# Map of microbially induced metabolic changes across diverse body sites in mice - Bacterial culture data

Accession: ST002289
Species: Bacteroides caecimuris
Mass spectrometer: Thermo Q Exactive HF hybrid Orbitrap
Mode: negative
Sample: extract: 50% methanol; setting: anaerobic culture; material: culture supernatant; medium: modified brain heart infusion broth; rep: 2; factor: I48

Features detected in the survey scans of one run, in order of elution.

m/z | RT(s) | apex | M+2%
323.084 | 203 | 1.9e4 | -
303.118 | 203 | 1.5e4 | -
89.017 | 203 | 1.4e4 | -
118.004 | 204 | 1.2e5 | -
89.019 | 204 | 1.6e4 | -
89.030 | 204 | 1.6e4 | -
325.139 | 204 | 1.5e4 | -
89.040 | 205 | 9.8e4 | -
373.106 | 205 | 3.6e4 | -
89.017 | 205 | 1.3e4 | -
100.926 | 205 | 2.7e4 | -
89.029 | 205 | 1.6e4 | -
89.018 | 206 | 1.9e4 | -
89.040 | 207 | 9.8e4 | -
298.941 | 207 | 1.1e5 | -
89.008 | 207 | 4.6e4 | -
121.981 | 207 | 2.9e4 | -
109.999 | 207 | 2.7e4 | -
89.031 | 207 | 1.4e4 | -
89.040 | 208 | 9.4e4 | -
91.028 | 208 | 9.1e4 | -
243.097 | 208 | 6.0e4 | -
214.090 | 208 | 4.7e4 | -
212.055 | 208 | 3.4e4 | -
107.956 | 208 | 2.1e4 | -
250.071 | 208 | 1.7e4 | -
186.954 | 208 | 1.7e4 | -
187.021 | 208 | 1.7e4 | -
89.020 | 208 | 1.4e4 | -
325.100 | 208 | 1.3e4 | -
89.009 | 209 | 6.7e4 | -
329.134 | 209 | 5.7e4 | -
157.025 | 209 | 2.8e4 | -
89.031 | 209 | 1.8e4 | -
226.829 | 209 | 6.9e4 | -
318.736 | 209 | 5.8e4 | -
224.802 | 209 | 5.8e4 | -
226.801 | 209 | 1.7e4 | -
412.052 | 209 | 1.6e4 | -
89.019 | 209 | 1.6e4 | -
380.712 | 209 | 1.5e4 | -
93.009 | 209 | 1.5e4 | -
256.936 | 210 | 3.0e4 | -
249.807 | 210 | 2.3e4 | -
287.745 | 210 | 1.7e4 | -
158.045 | 210 | 1.6e4 | -
202.040 | 210 | 1.5e4 | -
247.808 | 211 | 4.4e4 | -
149.027 | 211 | 6.7e4 | -
266.063 | 211 | 4.3e4 | -
217.011 | 211 | 2.7e4 | -
172.985 | 211 | 1.7e4 | -
351.079 | 211 | 1.4e4 | -
229.951 | 212 | 7.3e4 | -
240.134 | 212 | 5.5e4 | -
100.926 | 212 | 4.1e4 | -
100.952 | 212 | 2.6e4 | -
144.045 | 212 | 1.7e4 | -
330.165 | 212 | 1.5e4 | -
87.008 | 213 | 4.7e4 | -
160.061 | 213 | 4.1e4 | -
100.915 | 213 | 2.6e4 | -
59.996 | 213 | 2.4e4 | -
216.087 | 213 | 1.8e4 | -
115.897 | 213 | 1.3e4 | -
98.949 | 213 | 3.9e4 | -
213.888 | 213 | 2.1e4 | -
89.030 | 213 | 2.0e4 | -
89.019 | 213 | 2.0e4 | -
346.103 | 214 | 1.5e4 | -
96.960 | 215 | 5.9e4 | -
124.954 | 215 | 4.5e4 | -
89.040 | 216 | 9.0e4 | -
89.031 | 216 | 1.4e4 | -
129.019 | 216 | 6.6e4 | -
220.064 | 216 | 2.6e4 | -
243.080 | 216 | 1.3e4 | -
89.040 | 218 | 9.0e4 | -
89.009 | 218 | 4.7e4 | -
100.952 | 218 | 2.8e4 | -
102.019 | 218 | 5.8e4 | -
174.076 | 218 | 3.3e4 | -
318.108 | 218 | 1.9e4 | -
173.045 | 218 | 1.8e4 | -
144.959 | 219 | 3.8e4 | -
100.914 | 220 | 2.9e4 | -
89.039 | 220 | 5.5e4 | -
107.025 | 220 | 3.4e4 | -
258.108 | 220 | 2.7e4 | -
284.087 | 220 | 2.0e4 | -
422.116 | 220 | 1.5e4 | -
289.103 | 220 | 1.3e4 | -
94.004 | 221 | 8.1e4 | -
379.134 | 221 | 5.3e4 | -
267.059 | 221 | 4.6e4 | -
151.060 | 221 | 4.0e4 | -
311.085 | 221 | 4.0e4 | -
174.040 | 221 | 3.4e4 | -
272.103 | 221 | 2.8e4 | -
306.069 | 221 | 2.4e4 | -
263.124 | 221 | 2.2e4 | -
155.082 | 221 | 2.0e4 | -
351.104 | 221 | 1.9e4 | -
298.996 | 221 | 1.6e4 | -
200.069 | 221 | 1.5e4 | -
206.048 | 221 | 2.6e4 | -
399.150 | 221 | 2.5e4 | -
100.914 | 221 | 2.4e4 | -
265.074 | 221 | 1.4e4 | -
373.171 | 221 | 1.3e4 | -
296.955 | 222 | 3.6e4 | -
221.053 | 222 | 1.7e4 | -
373.086 | 222 | 1.5e4 | -
138.055 | 222 | 1.5e4 | -
152.022 | 223 | 1.1e5 | -
236.041 | 223 | 9.9e4 | -
236.092 | 223 | 7.4e4 | -
245.092 | 223 | 7.1e4 | -
219.012 | 223 | 3.9e4 | -
108.020 | 223 | 3.3e4 | -
241.057 | 223 | 2.7e4 | -
222.810 | 223 | 2.5e4 | -
251.950 | 223 | 1.6e4 | -
208.984 | 223 | 1.6e4 | -
89.017 | 223 | 1.4e4 | -
155.034 | 223 | 6.3e4 | -
337.958 | 223 | 2.4e4 | -
258.023 | 223 | 2.3e4 | -
325.040 | 223 | 2.0e4 | -
303.058 | 223 | 1.9e4 | -
340.981 | 223 | 1.4e4 | -
263.038 | 224 | 6.7e4 | -
173.007 | 224 | 4.6e4 | -
306.093 | 224 | 3.6e4 | -
396.000 | 224 | 2.2e4 | -
100.952 | 224 | 2.1e4 | -
119.036 | 224 | 2.0e4 | -
231.043 | 224 | 1.8e4 | -
89.029 | 224 | 1.4e4 | -
162.022 | 225 | 1.2e5 | 4
150.991 | 225 | 4.5e4 | -
89.008 | 226 | 8.0e4 | -
116.035 | 226 | 6.8e4 | -
174.022 | 226 | 1.8e4 | -
151.947 | 226 | 1.4e4 | -
100.914 | 227 | 1.8e4 | -
89.019 | 227 | 1.3e4 | -
93.009 | 228 | 5.9e4 | -
143.034 | 229 | 7.0e4 | -
215.103 | 229 | 4.5e4 | -
231.076 | 229 | 2.6e4 | -
158.900 | 230 | 9.5e4 | -
196.022 | 230 | 2.2e4 | -
266.826 | 230 | 2.1e4 | -
236.894 | 230 | 1.6e4 | -
285.054 | 230 | 1.4e4 | -
93.009 | 230 | 7.8e4 | -
89.040 | 230 | 7.5e4 | -
270.941 | 230 | 3.0e4 | -
227.959 | 230 | 1.8e4 | -
272.871 | 230 | 1.6e4 | -
222.810 | 231 | 5.5e4 | -
230.066 | 231 | 3.0e4 | -
309.173 | 231 | 1.5e4 | -
93.045 | 232 | 9.3e4 | -
249.807 | 232 | 3.7e4 | -
70.029 | 232 | 1.5e4 | -
159.077 | 232 | 9.7e4 | -
129.016 | 232 | 9.1e4 | -
290.862 | 232 | 2.6e4 | -
267.856 | 232 | 2.5e4 | -
160.841 | 232 | 2.4e4 | -
89.030 | 232 | 1.4e4 | -
193.071 | 232 | 1.3e4 | -
216.821 | 232 | 1.3e4 | -
89.040 | 233 | 6.6e4 | -
229.047 | 233 | 2.0e4 | -
269.853 | 233 | 1.8e4 | -
89.018 | 233 | 1.4e4 | -
89.008 | 234 | 7.2e4 | -
182.873 | 234 | 6.3e4 | -
256.093 | 235 | 4.6e4 | -
283.102 | 235 | 3.9e4 | -
325.118 | 235 | 2.6e4 | -
156.066 | 235 | 2.5e4 | -
179.879 | 235 | 2.4e4 | -
176.874 | 235 | 2.3e4 | -
300.119 | 235 | 1.9e4 | -
245.817 | 235 | 1.7e4 | -
185.844 | 235 | 1.3e4 | -
121.913 | 235 | 1.3e4 | -
289.830 | 236 | 4.2e4 | -
206.854 | 236 | 3.5e4 | -
293.178 | 236 | 3.4e4 | -
347.090 | 236 | 2.9e4 | -
183.847 | 236 | 2.2e4 | -
262.833 | 236 | 2.0e4 | -
169.989 | 236 | 2.0e4 | -
229.860 | 236 | 2.0e4 | -
203.905 | 236 | 1.9e4 | -
